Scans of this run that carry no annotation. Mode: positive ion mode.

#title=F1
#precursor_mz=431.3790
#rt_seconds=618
      M/Z Intensity
   44.961         7
  103.936         7
  120.088         7
  124.997        11
  125.908         6
  131.958         7
  133.011         7
  137.090         9
  144.991         6
  159.012         8
  165.088       100
  166.090         7
  184.069        18
  184.112         7
  187.015         6
  187.151        11
  193.162         8
  198.082         7
  205.117         9
  233.152         7
  236.154         6
  286.123         6
  292.312         7
  317.092         7
  335.197         6
  375.302         6
  425.826         7
  429.435         6

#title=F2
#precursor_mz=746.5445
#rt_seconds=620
      M/Z Intensity
  109.100         7
  121.099        20
  135.113        15
  137.130         6
  159.113         6
  184.067        78
  216.152         6
  245.181         7
  247.234         8
  264.256         9
  265.243        11
  266.240         6
  267.259         8
  300.281         6
  307.147         7
  308.151         7
  308.290         6
  339.277        13
  482.307         6
  561.491         6
  603.514        20
  604.532         9
  605.531       100
  606.535        40
  607.549         7
  615.397         6
  631.482         6
  720.399         6

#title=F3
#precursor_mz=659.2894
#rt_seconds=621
      M/Z Intensity
  120.073         2
  135.110         2
  136.077         2
  165.087         2
  178.122         2
  184.065         3
  187.000         2
  218.921         2
  234.971         2
  263.049         2
  264.253         2
  265.262         2
  301.273         2
  337.182         2
  354.161         3
  383.225         2
  423.243         2
  452.551         2
  457.261         2
  475.323         2
  487.273         2
  521.242         2
  539.533         2
  550.065         2
  561.508         2
  583.263         2
  595.259         2
  659.288       100

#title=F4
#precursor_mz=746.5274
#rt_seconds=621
      M/Z Intensity
  107.082         5
  121.097         7
  183.004         5
  184.063       100
  185.066        10
  186.067         6
  263.220         6
  265.237        11
  267.256         7
  309.286         6
  320.139         5
  339.271         8
  341.285        12
  389.335         5
  395.305         5
  421.249         5
  464.284         6
  468.224         6
  471.136         5
  545.217         7
  560.481        10
  603.501        22
  604.502        19
  605.516        62
  605.604         7
  606.521        28
  607.527        16
  743.533         6

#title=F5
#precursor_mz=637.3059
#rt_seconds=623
      M/Z Intensity
   61.016         7
  147.113         7
  160.046         8
  165.021        45
  173.026        12
  183.009         7
  184.061        14
  223.066         7
  229.084        17
  241.049        14
  264.251        11
  284.283         8
  285.279         7
  295.136         7
  297.107        31
  321.114         7
  330.228         8
  337.005        10
  353.167       100
  354.168        41
  355.240        11
  398.744         7
  525.184        18
  581.246        47
  582.251        26
  586.402         8
  621.275         9
  637.303        33

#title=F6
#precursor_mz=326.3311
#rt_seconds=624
      M/Z Intensity
   45.977         5
   62.999         5
   97.074         5
  100.072         5
  114.086         5
  116.104        12
  125.091         5
  144.131         8
  158.149         8
  169.044         6
  170.143         5
  186.931         5
  194.077         6
  200.195         6
  208.850         6
  210.984         5
  215.877         5
  233.895         7
  239.865         5
  243.871         5
  256.253        72
  256.769         5
  257.257        14
  259.892         5
  264.879         7
  270.963         6
  293.274         6
  326.330       100

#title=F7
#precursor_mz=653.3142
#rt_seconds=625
      M/Z Intensity
  127.044         3
  184.065        11
  189.149         4
  223.043         4
  225.064         6
  241.187         3
  242.052         3
  255.070         5
  281.122         5
  282.269         5
  283.139         4
  296.007         4
  300.278         5
  311.129         5
  312.133         4
  331.118         3
  335.052         3
  353.174        11
  367.191        10
  367.247         3
  414.760         4
  447.156         5
  461.057         4
  595.242         3
  597.255        23
  598.261        10
  638.335         5
  653.315       100

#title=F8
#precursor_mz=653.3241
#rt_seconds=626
      M/Z Intensity
  123.073         5
  179.103         6
  182.108         6
  184.070        13
  190.003         5
  197.074         6
  199.043         5
  250.059         6
  253.190         6
  281.265         5
  282.129         5
  282.269        15
  285.807         5
  300.284         9
  337.059         6
  341.295         7
  353.182        13
  367.200        10
  447.165         8
  478.872         6
  506.352         5
  515.887         7
  597.257         7
  598.271         7
  637.327         7
  638.326         5
  651.436         5
  653.324       100

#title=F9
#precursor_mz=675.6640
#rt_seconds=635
      M/Z Intensity
   97.101         6
  100.073         4
  109.099         4
  111.078         6
  111.114         8
  114.089         6
  121.098         6
  128.104         4
  135.115         7
  142.121         4
  149.130         6
  156.135         5
  177.158         4
  181.153         4
  184.165         6
  191.177         5
  198.182         5
  205.188         4
  212.196         4
  226.212         4
  282.273         5
  303.299        20
  304.305         4
  321.309        31
  322.312         9
  338.336       100
  339.339        27
  340.342         4

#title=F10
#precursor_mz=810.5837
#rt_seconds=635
      M/Z Intensity
  146.978        11
  184.070       100
  185.073         6
  207.994         2
  603.525         4
  604.530         2
  625.503         8
  626.508         6
  629.526         2
  749.494        10
  750.502         3
  808.568        16
  810.583         4

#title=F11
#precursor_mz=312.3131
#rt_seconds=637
      M/Z Intensity
   95.082        23
   98.917        15
  116.098        13
  121.096        11
  130.117        10
  139.070         9
  140.978         8
  141.976         8
  143.948         8
  148.089         8
  149.070        11
  150.065         9
  156.968        10
  161.124         9
  169.095        11
  170.086         9
  172.936        12
  183.036        11
  223.019        10
  230.152         8
  231.148        11
  231.196         9
  255.108         9
  261.212         9
  268.291        10
  298.136         9
  310.298        16
  312.311       100

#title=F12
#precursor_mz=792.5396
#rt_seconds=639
      M/Z Intensity
   95.084         3
  109.097         6
  124.995         3
  135.113         4
  137.128         4
  155.007         3
  184.065       100
  185.067        17
  186.070         9
  247.228         3
  262.242         6
  264.253         4
  265.241         5
  267.255         2
  339.274        10
  341.291        11
  342.293         2
  352.266         7
  354.288         5
  605.526        64
  605.600         3
  605.640         3
  606.530        28
  607.532         5
  608.536         3
  788.571         3
  789.568         6
  792.535         4

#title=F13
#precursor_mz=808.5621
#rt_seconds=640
      M/Z Intensity
  124.997         2
  146.978        20
  184.068       100
  185.071         6
  207.993         2
  603.520         5
  604.520         4
  625.501        12
  626.506         6
  749.491         8
  750.490         2
  751.511         3
  808.565        16

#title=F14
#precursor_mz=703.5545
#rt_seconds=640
      M/Z Intensity
  124.996         5
  166.062         3
  184.068       100
  185.071        10
  186.071         3
  238.247         9
  239.249         5
  250.247        28
  251.247         5
  252.262         4
  264.260         6
  265.264         2
  268.255         5
  492.464         4
  504.464         8
  505.468         3
  506.483         2
  522.472         4
  659.273         3
  660.275         5
  684.521         4
  700.330         2

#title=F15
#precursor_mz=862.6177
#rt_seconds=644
      M/Z Intensity
   95.926         3
  184.072        39
  247.236         4
  252.264        10
  256.260         8
  264.265       100
  264.304         8
  265.269        27
  266.280         4
  281.271         4
  282.275        24
  283.276         8
  490.489         9
  502.495        20
  503.490         8
  504.507         4
  520.407         4
  520.503        70
  521.508        22
  554.542         4
  601.481         4
  605.547         4
  606.562         4
  681.498         4
  739.542         3
  804.469         4
  844.611        12
  845.606         6

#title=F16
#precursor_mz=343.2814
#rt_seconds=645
      M/Z Intensity
   95.085         7
   96.076         4
   98.984         4
  102.086         6
  104.105         5
  124.999        18
  146.018         4
  165.157         3
  166.061         4
  166.883         3
  181.011         4
  184.070       100
  184.101         7
  185.074         6
  185.175         4
  185.995         4
  187.076         4
  219.168         3
  233.005         4
  237.238         4
  250.249         4
  256.272         3
  264.099         4
  264.264        65
  264.301         6
  265.265        18
  265.298         3
  300.290         3

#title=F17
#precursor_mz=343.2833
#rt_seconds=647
      M/Z Intensity
   75.030         5
   78.917         5
   93.057         5
   95.072         4
  122.109         5
  123.115         5
  125.000        26
  150.138         4
  166.062         6
  183.810         6
  184.001         5
  184.072       100
  185.075        12
  186.078         4
  198.233         5
  203.138         5
  238.088         4
  248.180         4
  250.072         4
  256.262        10
  257.293         6
  261.082         4
  262.890         4
  264.266        84
  265.268        23
  270.276         4
  299.228         4
  341.167         4

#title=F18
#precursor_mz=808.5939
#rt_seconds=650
      M/Z Intensity
  123.119         3
  125.003         3
  146.984        61
  184.076       100
  185.081         4
  186.073         2
  233.193         2
  267.271         3
  307.303         2
  462.194         2
  465.248         3
  506.388         2
  522.272         3
  523.268         2
  603.539        23
  604.546         5
  605.551         4
  625.525        31
  626.529        19
  627.517         5
  749.521        31
  750.522        16
  751.525         5
  808.593        46

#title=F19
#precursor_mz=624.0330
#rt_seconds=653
      M/Z Intensity
  331.953         2
  393.970         4
  413.977         2
  455.987         3
  475.993         3
  477.989         5
  540.006        12
  558.017         4
  622.031       100
  624.034         3

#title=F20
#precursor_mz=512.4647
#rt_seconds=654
      M/Z Intensity
   87.988        10
   97.103        10
  109.099         9
  111.922         8
  138.056        10
  140.076        10
  144.066        12
  144.099        23
  168.071        10
  181.053         8
  184.070        12
  185.071         8
  203.111         9
  204.089        10
  231.009         9
  231.084         8
  242.050        12
  253.058        11
  306.114        10
  407.337        10
  434.388        10
  453.389        14
  454.390        17
  454.429         8
  471.264        11
  471.341         8
  495.437         9
  512.466       100

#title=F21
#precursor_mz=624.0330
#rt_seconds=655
      M/Z Intensity
  393.969         3
  413.975         2
  455.985         3
  475.993         3
  477.988         5
  540.005        12
  558.015         4
  622.029       100
  624.033         3

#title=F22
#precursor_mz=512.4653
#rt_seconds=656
      M/Z Intensity
   95.084        11
  121.101         7
  135.117         6
  144.106         6
  155.076         7
  160.923         6
  168.068         6
  177.166         6
  179.071         7
  184.073         7
  185.074         9
  206.033         7
  229.199         7
  235.169         6
  240.099         7
  241.123         8
  266.095         6
  271.151         7
  294.142         6
  296.882         7
  323.339         6
  341.302         8
  389.341         7
  453.394        14
  454.397        11
  494.442         6
  509.114         7
  512.463       100

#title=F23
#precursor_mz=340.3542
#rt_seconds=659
      M/Z Intensity
   63.911         8
   92.056         8
   98.065         8
  102.090        11
  114.092         8
  116.113        10
  119.082         8
  124.999        23
  137.127         9
  142.125         9
  170.035         8
  181.048         9
  184.073        45
  207.136         8
  216.117        10
  228.177         9
  264.265        15
  265.269         8
  269.266         8
  279.263         8
  282.270         9
  283.149         8
  284.294        84
  285.294         9
  303.297         8
  304.170        10
  338.340       100
  340.355        84

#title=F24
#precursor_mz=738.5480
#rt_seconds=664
      M/Z Intensity
  155.084         1
  177.093         1
  184.073        20
  185.073         3
  219.035         1
  243.219         1
  246.193         1
  272.138         1
  297.239         1
  322.144         1
  325.987         1
  355.201         2
  361.211         1
  365.276         2
  389.763         2
  395.055         1
  395.314         2
  414.207         1
  439.256         2
  484.323         2
  494.134         1
  515.828         1
  573.522         1
  577.493         1
  599.503         2
  601.499         2
  623.332         1
  738.547       100

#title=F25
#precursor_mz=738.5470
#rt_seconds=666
      M/Z Intensity
   58.910         1
  121.105         2
  183.924         1
  184.072        19
  185.074         2
  193.071         1
  196.076         1
  264.263         2
  301.281         1
  351.682         1
  354.194         1
  354.226         2
  364.260         1
  414.210         2
  440.228         1
  449.362         1
  484.322         1
  485.323         3
  510.325         2
  558.482         2
  558.583         1
  560.511         2
  563.399         1
  564.934         1
  576.493         1
  613.433         1
  671.650         1
  738.548       100

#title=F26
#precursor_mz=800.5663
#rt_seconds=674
      M/Z Intensity
  104.103         3
  124.998         2
  146.978         5
  184.070       100
  185.072         6
  252.264         5
  253.266         3
  264.264        31
  265.267        17
  266.273         3
  282.275         3
  283.278         3
  341.298         2
  361.266         3
  506.483         2
  508.491         2
  518.484         9
  519.488        11
  520.491         7
  521.504         3
  536.493         7
  537.497         4
  538.502         2
  619.461         3
  698.543         2
  699.549        10
  798.547         2
  800.560         7

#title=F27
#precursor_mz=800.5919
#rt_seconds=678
      M/Z Intensity
  125.003         2
  146.985         3
  184.076       100
  185.078         6
  252.269         4
  264.273        18
  265.275        11
  266.277         2
  361.279         3
  506.503         2
  507.504         2
  518.500         5
  519.503         8
  520.509         5
  536.511         5
  537.513         4
  597.503         2
  699.573         5
  700.575         2
  800.589         6

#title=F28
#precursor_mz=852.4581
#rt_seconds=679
      M/Z Intensity
  142.020         5
  145.106         4
  146.982         4
  150.061         4
  174.137         4
  184.076       100
  228.056         7
  266.961         4
  283.028         4
  293.224         5
  308.194         5
  354.200         6
  355.204         7
  385.282        25
  386.283         5
  414.221        18
  415.219         4
  416.217         7
  425.968         4
  426.221         6
  428.227         4
  443.173         4
  524.325         4
  592.436         5
  610.437         4
  772.498        21
  773.496         8
  774.495         4

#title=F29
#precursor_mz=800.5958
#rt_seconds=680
      M/Z Intensity
  125.001         3
  184.077       100
  185.080        11
  252.274         4
  253.276         2
  264.273        17
  265.276        11
  506.499         2
  518.504         4
  519.505         4
  536.516         4
  537.516         4
  698.572         3
  699.576         5
  800.593         9

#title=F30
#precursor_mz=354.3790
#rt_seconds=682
      M/Z Intensity
   95.086         5
   97.105         3
   98.983         5
  103.095         3
  107.092         4
  116.111         3
  125.002        18
  144.140         3
  148.089         6
  158.157         5
  163.022         3
  174.102         3
  184.077        55
  185.083         6
  189.846         3
  208.072         3
  213.065         3
  230.066         3
  255.172         3
  257.281         3
  264.273         7
  266.287         4
  284.300        48
  285.301        12
  285.859         3
  321.345         3
  326.827         3
  354.380       100

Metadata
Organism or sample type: Homo sapiens
MS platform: maXis
Run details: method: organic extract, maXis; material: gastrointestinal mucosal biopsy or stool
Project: Human dataset
Repository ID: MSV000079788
